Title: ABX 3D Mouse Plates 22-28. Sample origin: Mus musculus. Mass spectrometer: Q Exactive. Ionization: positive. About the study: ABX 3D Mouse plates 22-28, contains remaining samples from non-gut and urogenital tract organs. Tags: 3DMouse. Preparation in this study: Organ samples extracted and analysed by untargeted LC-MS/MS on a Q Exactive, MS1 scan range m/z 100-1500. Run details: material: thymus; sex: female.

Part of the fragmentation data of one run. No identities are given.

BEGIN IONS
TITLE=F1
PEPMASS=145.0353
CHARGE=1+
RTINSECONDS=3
84.9599 12
97.0078 5
104.0088 4
118.9674 3
121.9664 12
122.0193 100
126.9554 3
145.0354 4
END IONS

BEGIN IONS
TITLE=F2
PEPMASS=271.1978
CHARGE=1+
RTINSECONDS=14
84.0812 10
86.9089 28
112.8957 71
196.8781 100
202.9371 9
203.9321 48
212.8524 67
END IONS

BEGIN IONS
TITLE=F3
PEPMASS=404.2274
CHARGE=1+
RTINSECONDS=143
64.0157 5
70.0549 5
70.0655 12
72.0811 5
84.0809 8
97.0288 7
126.0093 5
127.0891 6
242.0893 11
337.3560 5
404.2272 100
END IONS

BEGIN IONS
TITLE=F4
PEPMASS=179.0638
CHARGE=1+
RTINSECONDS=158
58.0657 3
67.0078 2
113.9664 2
119.0496 18
139.0884 2
143.8804 2
155.9748 11
164.0409 3
174.9851 17
179.0639 100
END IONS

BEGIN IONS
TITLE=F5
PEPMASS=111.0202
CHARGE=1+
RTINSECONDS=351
70.9421 14
72.9374 2
77.9989 13
78.9991 3
87.0041 50
88.0043 100
88.9524 5
89.0020 22
90.9478 2
96.0094 3
97.0095 32
98.0073 8
END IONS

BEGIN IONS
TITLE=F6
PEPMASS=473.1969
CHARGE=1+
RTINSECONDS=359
62.0851 5
110.0759 5
136.9314 11
147.8793 6
154.9418 38
172.9523 11
210.9693 10
228.9787 21
239.0333 6
300.8381 7
319.1947 46
337.2060 27
352.0687 7
455.1877 54
473.1981 100
END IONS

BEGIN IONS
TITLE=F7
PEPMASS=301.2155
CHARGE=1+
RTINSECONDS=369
67.0546 8
74.9028 5
81.0700 6
91.0542 7
104.1068 7
131.0857 9
135.1164 9
135.8526 5
145.1017 7
159.1168 7
171.1163 9
184.0731 11
234.1530 6
237.1645 7
283.2045 10
283.2838 6
301.2157 100
END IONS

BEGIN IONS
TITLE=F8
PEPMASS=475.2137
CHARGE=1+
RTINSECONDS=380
136.9314 34
141.0549 8
154.9416 48
172.9527 46
192.9565 8
210.9684 43
228.9790 17
234.0417 9
303.6702 8
321.2125 11
339.2234 11
457.2017 44
475.2129 100
END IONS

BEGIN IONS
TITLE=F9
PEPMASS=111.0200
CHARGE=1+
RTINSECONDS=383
70.9421 5
77.9989 5
78.9990 4
87.0041 22
88.0043 100
89.0020 23
97.0096 30
98.0072 7
END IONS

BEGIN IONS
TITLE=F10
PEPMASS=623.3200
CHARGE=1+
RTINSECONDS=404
86.0965 13
104.1071 3
124.9995 7
184.0736 100
185.0768 10
186.0776 2
341.3047 2
443.2521 2
END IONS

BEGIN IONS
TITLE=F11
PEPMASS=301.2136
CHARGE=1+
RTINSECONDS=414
106.0252 3
184.0737 4
283.2065 4
285.7242 3
301.2140 100
END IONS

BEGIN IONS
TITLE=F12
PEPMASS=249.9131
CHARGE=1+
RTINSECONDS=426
57.9359 5
107.0857 7
115.1211 6
133.0648 100
134.0687 10
203.8818 75
217.8609 11
226.8969 54
END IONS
